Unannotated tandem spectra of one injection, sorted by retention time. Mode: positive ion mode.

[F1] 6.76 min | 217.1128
169.9883 694
169.9497 527
157.0173 999
150.9694 749
133.1003 500
107.0710 777
83.0498 916

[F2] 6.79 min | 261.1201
221.0293 500
179.1073 666
165.0582 999
80.9524 583

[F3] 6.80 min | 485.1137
485.1115 999
483.4238 26
483.3640 36
467.0664 28
449.0232 26
393.0521 31
390.7624 43
369.1193 36
369.0175 38
358.9863 51
301.0801 31
285.0025 36
282.0401 34
278.3015 36
239.0950 33
155.1708 31
135.0779 34
113.1302 31

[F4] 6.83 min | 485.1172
485.1100 999
466.3824 64
458.1853 59
437.7242 70
430.9489 62
430.4956 67
406.9778 90
393.0745 50
373.1086 56
357.1302 59
341.3662 62
313.2732 53
297.0786 59
282.3127 76
282.0549 78
241.1584 56
225.0608 56
210.9899 56
209.1167 76
173.9137 67
118.9727 76

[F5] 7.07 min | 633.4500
633.4545 999
631.4155 69
629.4067 60
607.4119 50
600.2832 69
596.5422 69
590.0094 57
504.9515 50
401.8263 57
387.2663 98
343.7106 76
342.0890 66
310.1329 60
280.1583 63
279.1586 60
223.0641 88
181.0832 63

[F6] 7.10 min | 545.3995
545.4010 999
543.3100 94
511.4561 66
478.3370 100
471.2576 57
464.1778 57
431.2332 57
418.3720 75
411.9686 60
410.0981 72
404.2840 63
395.0690 57
367.2086 69
343.1256 66
333.2725 57
331.1702 60
288.1231 63
271.1317 69
230.8626 78
131.0836 75
121.0283 57
106.0474 66

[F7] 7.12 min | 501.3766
501.3730 999
499.3559 49
486.6631 47
470.0911 52
454.1413 40
385.0783 38
383.1458 38
353.0322 47
342.1959 38
314.2752 42
189.1115 40
184.0732 45

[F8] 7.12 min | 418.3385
418.3396 999
408.5039 86
375.1496 62
359.8653 73
333.9777 59
313.2736 80
282.2754 73
255.1170 69
239.1385 55
184.0706 93
183.9506 80
174.1295 73
141.1643 90

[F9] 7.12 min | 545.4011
545.4048 999
525.7990 58
504.2939 61
497.0137 64
447.0855 76
424.2630 88
418.3554 73
415.1045 67
408.9005 52
346.9426 49
339.0223 79
275.1570 79
272.1713 64
272.0213 79
234.1081 64

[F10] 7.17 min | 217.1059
217.1047 999
169.9349 39
159.0877 53
151.9422 53
126.0485 35
90.9760 48

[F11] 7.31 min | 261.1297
261.1303 999
203.0647 48
165.0506 144
161.0944 57
149.1305 96

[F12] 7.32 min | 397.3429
397.3446 570
395.4092 75
395.3229 78
368.2451 127
339.2303 63
339.1362 63
312.9333 66
299.9089 72
279.1405 66
267.2513 72
244.9954 106
239.0514 87
231.2157 94
206.9944 121
155.1379 103
133.0838 78
132.0766 133
131.0824 999
123.0769 66
114.0749 81
114.0525 166
113.0714 127

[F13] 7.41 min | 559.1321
559.1304 999
557.2747 45
557.1957 50
546.4759 37
497.4156 45
470.9779 52
415.2552 69
382.2597 48
374.1063 67
373.1094 37
373.0801 39
372.0977 54
358.0920 54
357.0817 54
310.8102 41
300.2651 50
228.9343 41
224.0639 69
205.0450 56
164.9200 58
140.0439 69
91.0605 45

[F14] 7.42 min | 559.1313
559.1331 999
557.4014 17
557.2725 23
448.1321 18
408.1834 25
374.1113 22
373.1090 54
373.0908 52
371.1248 23
358.0716 28
357.0663 57
306.0099 21
286.0087 32
285.9828 17
285.0110 17
268.9977 30
267.0590 17
226.0662 33
225.0607 55
224.0649 34
223.0645 58
95.0878 35

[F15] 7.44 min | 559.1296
559.1279 999
557.2899 26
556.1766 24
541.0486 25
497.5320 30
431.0815 32
373.0957 47
371.1094 54
364.2519 31
358.0569 30
353.2122 31
343.0250 25
317.2155 50
300.0614 50
299.0728 33
287.0105 26
260.9533 26
226.0565 38
224.0714 39
208.0338 25
201.0106 46
200.9705 25

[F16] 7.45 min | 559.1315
559.1306 999
556.9775 37
556.1875 29
505.6551 37
447.1142 34
429.1180 29
421.0796 32
396.1010 34
374.1032 64
373.0930 109
373.0397 42
362.0288 30
357.0677 77
320.0605 30
301.0617 34
271.0432 34
226.0834 36
225.0540 36
223.0616 72
190.9994 43
156.1130 29
113.1043 31

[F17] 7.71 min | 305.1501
303.2271 866
300.0440 999
244.1486 566

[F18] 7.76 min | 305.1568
305.1598 999
303.1323 78
289.1303 97
258.9276 87
247.1248 81
245.0810 115
201.0140 56
190.0556 59
189.0167 91
169.1214 72
165.1154 72
165.0892 59
149.0566 69
138.9062 50

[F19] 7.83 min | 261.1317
261.1298 999
204.1101 59

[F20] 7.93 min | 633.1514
633.1487 999
631.6027 77
631.5649 175
631.4186 80
631.3516 71
630.5703 77
618.5053 71
613.0114 77
581.5186 68
473.2118 80
450.1353 98
446.1291 95
373.0952 104
371.0931 122
365.1644 89
355.0682 65
312.2975 77
293.0594 68
277.0551 65
224.0664 68
223.0750 65
211.0610 89

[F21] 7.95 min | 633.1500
633.1495 999
631.5690 34
616.4836 21
447.1169 28
391.2609 25
373.0974 68
372.0942 42
371.1001 91
357.0663 35
356.0840 69
355.0670 72
309.3253 21
302.0620 43
301.0543 30
299.0728 25
281.2941 22
226.0474 31
225.0444 41
223.0639 50
207.0329 24
151.0286 25
89.0631 23

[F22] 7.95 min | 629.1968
627.4028 87
446.1158 154
445.1191 241
429.0879 77
373.0968 176
372.0982 351
371.1009 999
357.0698 106
356.0714 303
355.0747 378
326.0091 99
300.0629 113
299.0624 347
297.0851 82
285.0044 335
283.0257 94
281.0498 123
269.0026 94
266.9972 205
225.0426 265
224.0638 144
223.0620 229

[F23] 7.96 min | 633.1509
633.1490 999
631.5717 28
447.1271 44
446.1366 31
432.1013 27
373.0902 22
372.0974 31
371.1072 52
359.0315 22
357.0627 44
300.0667 34
299.0729 24
287.0252 24
286.0121 22
285.0064 22
267.9956 34
241.0888 27
227.0423 24
226.0327 37
225.0490 51
224.0649 46
223.0603 28

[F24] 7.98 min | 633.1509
633.1453 999
630.3615 41
602.5901 40
447.1199 43
374.1018 54
373.0897 91
372.1053 63
371.1024 96
360.0294 40
351.2625 34
323.3105 33
308.3069 41
303.0396 44
300.0699 52
299.0715 50
286.0193 72
285.0135 38
281.0576 47
243.0627 50
225.0635 47
224.0633 33
167.0573 33

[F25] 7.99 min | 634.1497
634.1470 999
632.5817 95
632.0351 138
631.5562 149
631.3521 145
536.1599 84
455.2258 81
431.3033 88
405.9373 81
401.0579 91
384.9396 78
374.1063 142
372.1072 98
371.0978 108
354.0523 91
303.0509 88
288.0284 98
225.0661 132
224.0688 84
210.1215 91
176.9914 84
146.1003 91

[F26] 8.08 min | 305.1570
305.1563 999
280.8542 63
269.0696 68
243.1373 41
216.8727 63
166.0568 63
138.9071 41
80.9473 36

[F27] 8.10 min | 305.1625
235.1213 999
211.1137 714
187.0559 749
167.9922 963
154.0781 571

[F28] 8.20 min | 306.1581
306.1582 999
276.8661 276
249.1630 230
226.0914 333
218.8734 310
200.8564 299
189.0965 264
184.8794 356
177.1299 253
137.0679 436

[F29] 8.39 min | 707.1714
707.1667 999
705.6408 72
704.6435 121
703.6622 65
690.6799 95
609.7643 65
493.3077 58
447.1180 97
431.1044 58
428.3806 58
375.1105 95
373.1028 67
357.0670 104
311.1454 58
300.0575 95
297.3482 63
297.1275 58
239.0945 60
209.0148 76
184.0766 60
166.1479 74
156.1124 63

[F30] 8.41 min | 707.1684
707.1705 999
704.6320 21
680.5475 22
608.4772 24
449.1235 30
447.1100 21
375.0897 28
374.0885 23
373.0959 84
371.1072 57
361.0295 31
357.0673 26
301.0641 26
299.0841 25
299.0555 21
287.0130 37
286.0259 24
284.9741 23
267.0277 22
225.0415 41
167.0572 46
145.9065 21

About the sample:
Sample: a blank or control run
